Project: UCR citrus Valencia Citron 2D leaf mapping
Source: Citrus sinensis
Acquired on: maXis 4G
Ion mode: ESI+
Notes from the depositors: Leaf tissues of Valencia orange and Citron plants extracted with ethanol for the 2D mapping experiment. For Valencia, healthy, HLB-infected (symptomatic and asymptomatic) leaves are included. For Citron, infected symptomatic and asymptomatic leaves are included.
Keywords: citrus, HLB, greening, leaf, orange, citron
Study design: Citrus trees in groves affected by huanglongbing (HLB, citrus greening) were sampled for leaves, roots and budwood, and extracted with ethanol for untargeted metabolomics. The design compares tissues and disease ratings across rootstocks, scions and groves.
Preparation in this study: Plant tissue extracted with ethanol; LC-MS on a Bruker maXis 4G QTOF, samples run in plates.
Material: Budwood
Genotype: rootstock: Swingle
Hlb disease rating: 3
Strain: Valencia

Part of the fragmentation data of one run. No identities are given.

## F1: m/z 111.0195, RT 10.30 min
m/z:
88.002 89.002 96.962 97.007 98.005 100.010 106.014 109.018
I(rel):
58.5 23.3 12.3 100.0 27.7 6.8 54.8 28.1

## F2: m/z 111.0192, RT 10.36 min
m/z:
78.999 79.997 87.003 88.004 96.008 97.009 97.029 97.937 98.008 100.948 102.009 105.133 106.013 107.009 108.893 109.019 109.048
I(rel):
10.3 5.1 5.5 45.2 5.1 100.0 9.1 8.1 11.0 6.1 4.5 7.1 60.1 12.2 5.1 22.3 5.5

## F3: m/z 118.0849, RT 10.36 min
m/z:
76.930 96.993 118.086
I(rel):
4.1 4.3 100.0

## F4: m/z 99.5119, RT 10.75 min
m/z:
87.005 88.006 97.008 99.514
I(rel):
19.0 16.6 35.5 100.0

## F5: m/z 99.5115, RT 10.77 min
m/z:
88.005 97.009 97.383 97.686 99.512
I(rel):
35.6 75.6 10.4 13.3 100.0

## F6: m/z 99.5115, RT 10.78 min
m/z:
88.005 88.021 96.975 97.007
I(rel):
76.1 34.8 100.0 54.3

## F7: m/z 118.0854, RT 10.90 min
m/z:
76.932 118.085
I(rel):
3.7 100.0

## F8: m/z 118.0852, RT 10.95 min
m/z:
116.967 117.959 118.059 118.086
I(rel):
12.8 22.7 4.4 100.0

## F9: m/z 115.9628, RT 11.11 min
m/z:
74.936 115.964
I(rel):
20.7 100.0

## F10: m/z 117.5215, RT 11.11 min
m/z:
104.936 105.011 107.019
I(rel):
76.9 96.2 100.0

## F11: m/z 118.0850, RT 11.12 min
m/z:
100.080 118.085
I(rel):
5.7 100.0

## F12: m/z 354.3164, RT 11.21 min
m/z:
82.023 86.069 95.019 100.062 117.077 131.085 135.085 149.098 174.950 257.226 295.277 310.849 311.876 312.204 319.830 331.294 332.186 332.291 333.303 333.819 349.318 352.302 354.318
I(rel):
7.8 13.4 10.1 9.3 8.6 8.6 10.4 9.3 6.7 9.3 7.1 9.0 10.4 6.3 4.1 58.2 6.7 7.5 6.7 4.8 15.3 5.2 100.0

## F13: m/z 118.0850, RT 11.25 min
m/z:
94.942 118.085
I(rel):
7.6 100.0

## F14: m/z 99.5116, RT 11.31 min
m/z:
78.998 88.002 88.992 97.009 97.026 98.007
I(rel):
40.5 33.3 38.1 100.0 40.5 21.4

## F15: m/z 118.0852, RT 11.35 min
m/z:
76.937 118.086
I(rel):
10.3 100.0

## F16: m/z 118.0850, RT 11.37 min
m/z:
78.927 94.943 102.938 105.947 118.085
I(rel):
4.3 4.3 5.9 4.3 100.0

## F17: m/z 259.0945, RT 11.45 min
m/z:
116.971 135.974 137.884 142.900 156.841 161.059 175.072 181.116 184.046 188.049 189.050 201.059 202.026 202.059 205.049 206.050 212.915 213.060 213.147 217.049 223.893 226.060 227.064 228.038 228.995 229.049 234.890 235.854 235.941 243.071 244.066 244.771 251.907 252.946 259.093
I(rel):
7.4 3.7 3.0 3.9 3.4 7.2 3.2 2.5 4.7 4.0 8.9 4.5 7.1 5.5 7.1 4.0 3.0 2.0 4.7 10.1 3.2 6.6 5.0 3.4 3.0 21.5 1.8 3.0 2.0 8.6 7.6 3.0 2.9 5.7 100.0

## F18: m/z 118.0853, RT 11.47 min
m/z:
76.933 94.941 100.083 103.955 112.950 118.084
I(rel):
7.8 16.0 5.2 4.2 3.4 100.0

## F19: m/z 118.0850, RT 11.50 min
m/z:
76.931 85.037 92.946 93.949 94.942 112.949 118.086
I(rel):
6.0 4.8 4.6 7.1 4.4 5.7 100.0

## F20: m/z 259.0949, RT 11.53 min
m/z:
126.106 131.083 133.066 134.942 142.082 148.094 177.052 178.056 184.054 185.060 189.054 198.066 199.872 201.066 202.079 203.089 204.037 210.886 210.923 216.981 217.047 217.079 218.869 227.066 229.046 230.049 231.097 234.941 235.898 243.060 244.071 245.894 252.912 253.906 255.905 259.093
I(rel):
2.7 3.7 4.9 3.4 3.8 4.0 4.1 2.7 4.9 4.1 11.0 3.4 2.4 4.3 4.1 3.7 3.2 3.1 5.2 3.8 3.1 3.7 3.8 5.8 13.1 3.1 3.1 5.2 4.7 5.6 7.2 4.3 9.8 11.5 2.6 100.0

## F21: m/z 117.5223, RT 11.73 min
m/z:
92.949 94.942 114.021
I(rel):
97.0 75.8 100.0

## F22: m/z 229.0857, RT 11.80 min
m/z:
131.049 145.958 147.042 149.061 155.081 160.086 163.963 169.059 175.041 181.983 186.976 188.913 189.022 201.052 211.067 213.041 214.060 229.089
I(rel):
10.3 7.5 3.6 6.4 6.9 6.1 5.8 7.2 11.1 6.7 13.6 6.4 5.6 6.9 11.7 6.1 5.3 100.0

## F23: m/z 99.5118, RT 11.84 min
m/z:
87.998 92.956 93.060 97.010
I(rel):
11.4 24.6 34.2 100.0

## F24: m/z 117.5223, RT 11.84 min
m/z:
76.932 77.932 94.942 102.947
I(rel):
100.0 22.9 72.9 41.7

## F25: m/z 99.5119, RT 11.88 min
m/z:
88.005 92.946 97.010 98.004
I(rel):
22.6 15.0 100.0 25.6

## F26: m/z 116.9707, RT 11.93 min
m/z:
74.921 74.932 75.054 92.946 102.943 110.953 113.960 114.020 116.968
I(rel):
10.5 12.3 16.0 23.5 22.8 16.0 16.7 21.6 100.0

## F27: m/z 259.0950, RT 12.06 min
m/z:
82.067 90.973 126.057 132.977 143.085 145.064 147.116 149.059 161.065 189.053 193.049 201.048 202.029 203.034 203.066 205.052 215.102 215.888 216.066 219.051 227.071 229.047 230.054 231.064 235.894 236.892 237.924 243.062 244.081 246.099 253.897 259.093
I(rel):
5.1 4.5 4.5 4.9 3.8 6.3 6.3 4.0 6.0 5.1 10.7 3.1 4.5 4.5 4.0 5.1 5.6 5.6 3.6 3.4 10.3 13.6 4.5 8.1 9.8 4.0 5.4 10.7 5.1 2.5 3.1 100.0

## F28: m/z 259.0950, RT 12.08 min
m/z:
120.077 168.079 171.087 173.046 186.027 187.048 197.081 199.075 202.027 204.079 205.044 205.125 207.883 213.080 215.071 217.041 226.059 227.073 228.047 229.047 230.897 235.901 236.890 240.137 241.121 243.064 244.083 251.923 259.093
I(rel):
5.3 2.9 4.5 7.1 7.1 5.8 6.1 7.9 5.3 7.6 14.2 7.1 6.3 7.9 5.3 5.8 6.6 9.7 15.0 38.2 19.5 6.6 3.2 8.7 7.9 7.9 4.2 5.0 100.0

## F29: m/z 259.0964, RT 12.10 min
m/z:
80.946 87.068 115.966 117.078 161.060 171.075 177.053 178.122 189.054 189.139 192.871 200.043 201.052 203.029 205.051 215.031 215.106 217.059 228.893 229.051 230.888 238.872 243.061 244.069 245.145 249.872
I(rel):
25.3 29.3 27.3 44.4 33.3 33.3 35.4 15.2 42.4 17.2 35.4 22.2 54.6 23.2 90.9 17.2 22.2 41.4 34.4 100.0 26.3 18.2 43.4 32.3 25.3 38.4

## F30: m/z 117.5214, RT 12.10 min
m/z:
94.945 95.946
I(rel):
100.0 100.0

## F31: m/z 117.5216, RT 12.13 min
m/z:
76.932 87.042
I(rel):
100.0 72.8

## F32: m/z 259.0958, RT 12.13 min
m/z:
117.956 122.109 126.954 135.042 141.035 155.084 159.042 174.028 187.040 189.058 198.098 201.053 201.110 205.049 205.090 205.871 210.889 212.092 217.052 227.067 229.044 232.062 234.901 235.887 243.078 244.086 252.903 253.902 257.262 259.093
I(rel):
4.0 3.3 3.7 5.0 2.8 4.4 4.6 3.5 4.0 2.6 3.7 3.7 3.3 11.6 8.3 4.6 6.2 4.8 11.6 3.7 10.3 4.0 10.8 3.9 5.0 5.7 3.5 6.4 2.0 100.0

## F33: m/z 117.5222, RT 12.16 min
m/z:
75.055 94.942
I(rel):
86.4 100.0

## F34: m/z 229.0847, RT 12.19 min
m/z:
105.031 109.061 145.956 147.043 147.090 147.960 162.911 169.027 173.053 175.019 175.042 184.887 186.975 188.050 188.092 190.901 200.046 206.966 211.075 213.053 214.070 229.083
I(rel):
6.8 11.7 17.5 7.1 7.4 7.4 11.0 13.5 5.2 5.5 32.8 8.3 8.9 12.0 9.8 15.0 11.0 5.8 13.8 4.9 13.5 100.0

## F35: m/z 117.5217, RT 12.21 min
m/z:
115.963
I(rel):
100.0

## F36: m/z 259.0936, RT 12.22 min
m/z:
90.976 120.082 158.090 159.046 174.079 177.057 185.056 185.926 192.873 200.120 201.051 203.073 203.875 205.052 215.036 215.076 215.892 217.051 228.889 229.047 229.892 233.900 234.899 235.885 243.062 244.070 244.100 253.911 257.146 259.094
I(rel):
4.4 3.6 5.0 3.5 2.9 3.8 2.6 2.9 2.4 3.6 4.2 2.2 3.1 3.3 2.6 2.2 2.1 5.7 2.4 15.7 3.5 2.5 3.9 2.2 7.0 2.1 2.1 3.6 3.5 100.0

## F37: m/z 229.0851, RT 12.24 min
m/z:
80.953 81.070 90.974 119.974 137.983 159.090 163.962 169.074 181.007 182.970 184.886 186.064 186.998 187.036 187.985 190.102 200.964 201.009 208.918 213.050 214.051 229.083
I(rel):
11.4 7.7 9.7 6.0 5.7 9.4 8.7 8.4 6.4 8.7 15.8 5.4 5.7 10.4 7.0 6.0 9.1 5.7 7.4 12.1 7.0 100.0

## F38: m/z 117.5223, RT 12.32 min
m/z:
74.938 75.053 79.019 104.017
I(rel):
78.1 62.5 62.5 100.0

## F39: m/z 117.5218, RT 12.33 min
m/z:
94.944 94.960 115.964
I(rel):
64.5 100.0 61.3

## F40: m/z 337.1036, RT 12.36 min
m/z:
128.944 167.917 171.977 190.887 202.123 202.841 272.864 279.191 306.874 310.691 329.987 335.081 337.105
I(rel):
12.9 7.2 5.3 8.7 4.6 7.2 10.6 4.9 8.4 9.5 10.3 6.5 100.0
